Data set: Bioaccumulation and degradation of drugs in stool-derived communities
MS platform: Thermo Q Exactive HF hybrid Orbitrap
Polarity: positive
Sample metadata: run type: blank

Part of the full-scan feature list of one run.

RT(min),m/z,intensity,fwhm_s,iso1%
2.52,293.041,1.8e5,2,-
2.52,80.948,1.6e5,6,-
2.52,289.070,1.6e5,2,-
2.52,226.061,1.5e5,2,-
2.52,81.135,1.4e5,2,-
2.52,250.044,1.4e5,2,-
2.52,271.059,1.4e5,2,-
2.52,321.041,8.4e4,2,-
2.52,145.097,8.3e4,9,-
2.52,118.110,7.5e4,15,-
2.52,214.030,6.6e4,2,-
2.52,127.134,5.0e4,2,-
2.52,204.227,5.0e4,4,-
2.52,62.982,4.6e4,2,-
2.52,107.061,3.5e4,9,-
2.52,299.119,4.7e5,2,-
2.52,162.907,2.7e5,11,-
2.52,316.031,2.7e5,2,-
2.52,214.080,1.4e5,3,-
2.52,411.011,1.3e5,2,-
2.52,395.154,1.2e5,2,-
2.52,62.099,8.6e4,2,-
2.52,186.074,8.4e4,2,-
2.52,318.031,7.9e4,2,-
2.52,156.949,6.9e4,4,-
2.52,82.945,5.0e4,7,-
2.52,162.050,4.7e4,5,-
2.52,236.998,3.0e4,2,-
2.53,306.075,5.3e5,2,-
2.53,238.088,3.4e5,2,-
2.53,374.063,3.1e5,2,-
2.53,164.930,2.1e5,9,-
2.53,107.967,1.7e5,10,-
2.53,384.018,1.6e5,2,-
2.53,442.050,1.5e5,2,-
2.53,198.957,1.0e5,3,-
2.53,218.920,8.7e4,4,-
2.53,578.025,6.8e4,2,-
2.53,386.019,6.0e4,2,-
2.53,165.014,5.9e4,4,-
2.53,175.954,4.3e4,6,-
2.53,117.139,3.5e4,7,-
2.53,303.892,3.5e4,3,-
2.54,242.926,1.9e5,3,-
2.54,140.068,1.5e5,5,-
2.54,510.038,1.1e5,2,-
2.54,99.092,8.9e4,19,-
2.54,353.869,8.3e4,3,-
2.54,128.954,7.8e4,4,-
2.54,331.887,7.2e4,5,-
2.54,310.913,7.0e4,3,-
2.54,230.894,7.0e4,5,-
2.54,232.918,6.8e4,4,-
2.54,176.066,5.8e4,8,-
2.54,332.916,5.5e4,2,-
2.54,228.956,4.9e4,3,-
2.54,86.111,3.5e4,13,-
2.54,284.815,3.4e4,3,-
2.55,304.894,7.5e5,4,-
2.55,306.895,2.3e5,4,-
2.55,352.898,1.0e5,3,-
2.55,349.892,8.8e4,2,-
2.55,378.900,8.0e4,2,-
2.55,302.899,6.9e4,4,-
2.55,311.929,6.1e4,4,-
2.55,69.045,5.7e4,13,-
2.55,417.879,4.9e4,2,-
2.55,147.055,4.1e4,6,-
2.55,132.529,3.3e4,6,-
2.55,372.882,4.1e5,4,-
2.55,164.125,1.7e5,2,-
2.55,320.864,1.3e5,3,-
2.55,406.329,9.2e4,8,-
2.55,264.928,8.3e4,3,-
2.55,281.905,5.8e4,2,-
2.55,421.857,5.2e4,2,-
2.55,146.118,4.7e4,5,-
2.55,142.997,4.4e4,5,-
2.55,265.199,3.7e4,8,-
2.55,153.091,3.5e4,4,-
2.55,80.021,2.7e4,3,-
2.56,216.923,2.7e5,5,-
2.56,566.889,2.5e5,2,-
2.56,187.113,2.1e5,2,-
2.56,166.129,1.6e5,2,-
2.56,252.876,1.6e5,3,-
2.56,508.857,1.5e5,3,-
2.56,374.882,1.3e5,3,-
2.56,442.870,1.2e5,3,-
2.56,634.876,1.2e5,2,-
2.56,608.877,1.1e5,2,-
2.56,298.882,1.0e5,4,-
2.56,540.890,9.9e4,2,-
2.56,576.844,9.5e4,2,-
2.56,702.863,9.0e4,2,-
2.56,131.082,8.5e4,3,-
2.56,420.885,8.4e4,3,-
2.56,456.839,7.1e4,2,-
2.56,148.097,6.9e4,21,-
2.56,105.111,5.9e4,2,-
2.56,447.904,5.9e4,2,-
2.56,376.878,5.0e4,2,-
2.56,510.857,4.7e4,2,-
2.56,157.084,4.5e4,3,-
2.56,173.092,4.3e4,11,-
2.56,191.128,4.0e4,6,-
2.57,115.087,5.4e5,20,-
2.57,498.902,4.1e5,2,-
2.57,185.115,3.9e5,5,-
2.57,440.869,3.0e5,3,-
2.57,87.044,2.4e5,72,-
2.57,236.072,1.5e5,7,-
2.57,243.942,1.3e5,5,-
2.57,77.040,1.2e5,5,-
2.57,203.053,9.7e4,2,-
2.57,388.852,8.6e4,3,-
2.57,105.043,8.6e4,4,-
2.57,472.902,7.6e4,2,-
2.57,133.099,7.0e4,13,-
2.57,167.118,6.5e4,16,-
2.57,137.107,6.5e4,10,-
2.57,284.910,5.9e4,7,-
2.57,240.903,5.9e4,6,-
2.57,194.081,5.4e4,15,-
2.57,61.085,5.2e4,2,-
2.57,261.110,3.9e4,8,-
2.57,184.889,1.9e5,5,-
2.57,109.076,1.3e5,23,-
2.57,269.957,1.1e5,2,-
2.57,111.044,8.1e4,15,-
2.57,379.917,7.2e4,2,-
2.57,301.141,6.4e4,7,-
2.57,197.167,5.4e4,11,-
2.57,172.097,4.0e4,3,-
2.57,75.056,3.9e4,10,-
2.57,589.760,3.4e4,3,-
2.58,210.978,2.3e5,2,-
2.58,133.983,2.1e5,3,-
2.58,278.966,1.1e5,2,-
2.58,346.953,7.9e4,2,-
2.58,250.178,7.2e4,15,-
2.58,228.069,4.4e4,14,-
2.58,133.108,3.4e4,4,-
2.58,145.122,3.4e4,6,-
2.58,174.055,3.4e4,3,-
2.58,152.128,3.1e4,7,-
2.59,105.070,1.5e5,5,-
2.59,238.907,1.3e5,7,-
2.59,132.108,1.1e5,15,-
2.59,132.096,1.1e5,10,-
2.59,356.908,1.0e5,2,-
2.59,335.126,6.0e4,15,-
2.59,142.991,5.5e4,2,-
2.59,154.123,3.1e4,4,-
2.60,288.921,1.1e5,2,-
2.60,147.121,1.1e5,2,-
2.60,137.071,6.1e4,8,-
2.60,233.079,5.4e4,11,-
2.60,309.227,4.3e4,2,-
2.60,167.101,4.0e4,7,-
2.60,221.138,3.7e4,3,-
2.60,77.039,1.5e5,3,-
2.60,294.866,6.8e4,4,-
2.60,196.154,4.7e4,6,-
2.61,156.093,5.8e5,2,-
2.61,91.055,1.4e5,13,-
2.61,236.907,1.1e5,7,-
2.61,218.988,1.0e5,2,-
2.61,151.050,7.3e4,2,-
2.61,160.023,4.7e4,5,-
2.61,263.900,4.5e4,3,-
2.61,310.222,4.1e4,17,-
2.61,150.027,3.9e4,4,-
2.61,177.149,3.8e4,4,-
2.61,152.082,3.8e4,3,-
2.61,149.117,3.8e4,5,-
2.61,279.180,3.6e4,4,-
2.61,107.049,3.1e4,2,-
2.62,209.946,2.7e5,5,-
2.62,196.159,1.3e5,3,-
2.62,355.876,9.5e4,5,-
2.62,418.786,7.0e4,2,-
2.62,511.838,6.5e4,7,-
2.62,197.167,6.3e4,11,-
2.62,287.889,4.4e4,4,-
2.62,187.947,3.8e4,3,-
2.62,219.157,3.8e4,3,-
2.62,165.113,2.8e4,6,-
2.62,328.916,8.3e4,4,-
2.62,234.957,7.5e4,3,-
2.62,187.108,6.7e4,2,-
2.62,261.918,6.4e4,3,-
2.62,224.012,6.2e4,2,-
2.62,368.885,5.9e4,2,-
2.62,488.822,5.3e4,8,-
2.62,226.012,3.2e4,4,-
2.62,193.930,2.9e4,3,-
2.62,213.209,2.9e4,3,-
2.63,214.100,2.1e5,5,-
2.63,97.969,9.7e4,7,-
